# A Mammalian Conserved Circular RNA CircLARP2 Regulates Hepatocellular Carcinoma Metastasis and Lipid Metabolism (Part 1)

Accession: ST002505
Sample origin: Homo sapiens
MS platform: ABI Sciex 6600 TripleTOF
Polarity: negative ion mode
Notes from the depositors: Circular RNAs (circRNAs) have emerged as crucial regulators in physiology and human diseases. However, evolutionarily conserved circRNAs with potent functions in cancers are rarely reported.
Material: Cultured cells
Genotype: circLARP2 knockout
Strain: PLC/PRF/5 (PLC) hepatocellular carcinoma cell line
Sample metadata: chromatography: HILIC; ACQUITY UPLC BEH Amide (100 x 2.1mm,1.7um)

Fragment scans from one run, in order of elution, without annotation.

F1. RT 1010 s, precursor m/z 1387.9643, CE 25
**major (15-50%)** 267.2354; 241.2177; 1294.3242; 811.8521; 360.4382; 226.1666
**dominant (>50%)** 301.9512; 281.2522; 152.9954; 253.2177

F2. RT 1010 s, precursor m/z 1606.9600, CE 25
**dominant (>50%)** 232.4529; 367.9723; 208.0481; 112.8658; 322.8064; 147.0708; 84.3781

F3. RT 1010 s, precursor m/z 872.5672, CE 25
**dominant (>50%)** 112.9851; 77.9012; 87.0895; 305.1445; 272.1295; 175.9283

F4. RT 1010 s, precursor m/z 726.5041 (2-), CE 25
**major (15-50%)** 279.2336; 419.3913; 723.0801; 607.3690; 122.4304; 1348.5160; 968.2479; 175.7108; 86.8141; 109.2665
**dominant (>50%)** 281.2502

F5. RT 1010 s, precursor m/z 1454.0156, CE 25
**trace (<4%)** 96.9688; 253.2182; 833.4811
**minor (4-15%)** 1454.0132; 435.2532; 433.2375
**major (15-50%)** 279.2339; 152.9955; 417.2428; 78.9582; 415.2275; 699.5006; 697.4845
**dominant (>50%)** 281.2496

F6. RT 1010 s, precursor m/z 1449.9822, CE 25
**trace (<4%)** 254.9449
**minor (4-15%)** 857.4721; 255.2340; 279.2343; 78.9581; 389.2098; 415.2271; 855.4593
**major (15-50%)** 253.2179; 1449.9812; 152.9954; 829.4423; 417.2432
**dominant (>50%)** 281.2496

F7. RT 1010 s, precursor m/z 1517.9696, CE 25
**minor (4-15%)** 857.4706; 279.2348; 78.9583; 662.6092; 1447.6951; 184.8451; 638.1478; 180.1885
**major (15-50%)** 1449.9755; 253.2185; 152.9956; 829.4421; 417.2432
**dominant (>50%)** 281.2497

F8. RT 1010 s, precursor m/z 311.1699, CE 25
**trace (<4%)** 242.9444
**minor (4-15%)** 223.0398; 146.9608; 267.0302; 301.9006; 241.0500
**dominant (>50%)** 174.9559; 311.1692

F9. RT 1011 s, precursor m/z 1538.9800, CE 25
**major (15-50%)** 909.2385; 191.9330; 92.4524; 83.5640; 231.5698; 109.6192
**dominant (>50%)** 301.8980; 281.2495; 436.9965; 602.5814; 697.7725

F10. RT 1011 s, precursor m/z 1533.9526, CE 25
**major (15-50%)** 279.2328; 417.2401; 131.7231; 150.4553; 137.0590; 283.9144; 97.2540; 175.4985; 76.3041
**dominant (>50%)** 281.2502

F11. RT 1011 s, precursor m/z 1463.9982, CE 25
**minor (4-15%)** 857.4805; 295.2655; 78.9581; 1033.5991; 113.8394; 210.0038; 113.0692
**major (15-50%)** 1464.0155; 267.2343; 301.9474; 152.9958; 253.2189
**dominant (>50%)** 281.2490

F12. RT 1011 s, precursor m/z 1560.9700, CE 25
**major (15-50%)** 218.9362; 123.6120; 77.2151
**dominant (>50%)** 281.2501

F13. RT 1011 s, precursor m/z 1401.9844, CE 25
**minor (4-15%)** 409.2367; 407.2210; 279.2344
**major (15-50%)** 78.9582; 671.4680; 391.2268; 389.2113; 673.4850; 417.2421; 1401.9850
**dominant (>50%)** 281.2496; 255.2337; 152.9955; 253.2181

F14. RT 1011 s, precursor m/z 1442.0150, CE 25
**minor (4-15%)** 699.5003; 685.4839; 1442.0105; 403.2269; 435.2520; 295.2652; 279.2342; 269.2492
**major (15-50%)** 152.9956; 78.9582; 267.2339; 417.2426; 253.2184
**dominant (>50%)** 281.2497

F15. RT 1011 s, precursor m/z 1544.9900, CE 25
**minor (4-15%)** 280.2368; 533.6251; 1140.2747; 1131.1935; 824.5643; 856.4655; 907.2849; 1173.7129
**major (15-50%)** 1476.9950; 279.2334; 282.2539; 152.9957; 301.9497
**dominant (>50%)** 281.2496

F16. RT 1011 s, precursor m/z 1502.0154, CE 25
**minor (4-15%)** 279.2360; 417.2459; 1020.3984; 1465.6615; 93.7552; 94.5270
**major (15-50%)** 305.2503; 152.9958; 857.4759; 1502.0186; 881.4759
**dominant (>50%)** 281.2497

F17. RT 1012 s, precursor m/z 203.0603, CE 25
**trace (<4%)** 99.9253; 133.0641; 113.0608; 158.8932; 95.9314
**minor (4-15%)** 114.9379; 160.8929; 118.9660; 158.9973; 156.9993; 201.0433
**major (15-50%)** 203.0600
**dominant (>50%)** 161.0130

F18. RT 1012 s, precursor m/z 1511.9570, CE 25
**major (15-50%)** 344.9489; 1184.5317; 92.8106; 343.6820; 165.0086; 223.4844
**dominant (>50%)** 301.8988; 436.9933; 281.2490; 1511.9369

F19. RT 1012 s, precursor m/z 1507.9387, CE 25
**major (15-50%)** 152.9961; 215.5663; 418.0946; 1110.7864; 270.1467; 1109.6896; 132.9008; 243.3165; 416.7924; 123.5784; 154.9624; 145.9081; 177.8175
**dominant (>50%)** 281.2507

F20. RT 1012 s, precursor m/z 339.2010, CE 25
**trace (<4%)** 239.6617; 174.7427; 124.2000; 279.8296; 95.2768; 82.3894; 101.1315; 117.1627; 187.7387; 103.2309
**dominant (>50%)** 339.2010

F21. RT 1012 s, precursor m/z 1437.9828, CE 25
**minor (4-15%)** 78.9583; 843.4494; 215.8706; 1075.2792; 857.4827; 562.2281
**major (15-50%)** 152.9957; 255.2349; 267.2319; 253.2182; 269.2495; 417.2406
**dominant (>50%)** 281.2493; 1437.9769

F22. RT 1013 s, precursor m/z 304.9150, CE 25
**trace (<4%)** 248.9242; 124.2626; 115.5843; 99.4740; 81.5336
**minor (4-15%)** 134.2497
**major (15-50%)** 146.9607
**dominant (>50%)** 174.9559

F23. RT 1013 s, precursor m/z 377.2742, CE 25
**major (15-50%)** 117.8504; 82.1784
**dominant (>50%)** 104.9532; 112.2967; 92.7862; 339.3173

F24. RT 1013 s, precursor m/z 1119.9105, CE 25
**major (15-50%)** 214.8536; 214.8725; 753.6217; 679.1060; 383.3966; 1037.9299
**dominant (>50%)** 1059.8939

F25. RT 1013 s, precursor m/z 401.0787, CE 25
**major (15-50%)** 209.9212; 318.3464
**dominant (>50%)** 331.1123; 357.0885; 112.9852; 313.1003

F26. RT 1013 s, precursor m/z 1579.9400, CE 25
**dominant (>50%)** 217.7982; 762.4358; 99.4746; 413.9852; 296.5410; 98.2706; 367.7307; 94.7116

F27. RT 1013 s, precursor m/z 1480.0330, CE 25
**trace (<4%)** 282.2527
**minor (4-15%)** 279.2339; 699.5062; 723.4996; 1480.0139; 441.2412; 435.2533; 307.2668; 309.2813
**major (15-50%)** 152.9955; 305.2499; 78.9582; 417.2432
**dominant (>50%)** 281.2496

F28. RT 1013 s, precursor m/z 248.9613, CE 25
**trace (<4%)** 180.9732
**dominant (>50%)** 112.9849

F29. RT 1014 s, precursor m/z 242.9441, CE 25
**trace (<4%)** 189.0083; 148.9568
**major (15-50%)** 146.9608
**dominant (>50%)** 174.9559

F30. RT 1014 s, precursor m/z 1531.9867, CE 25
**minor (4-15%)** 253.2161; 417.2446; 1157.1730; 623.6276; 139.7276; 82.3335
**major (15-50%)** 1463.9967; 152.9954; 267.2347; 857.4907
**dominant (>50%)** 281.2498
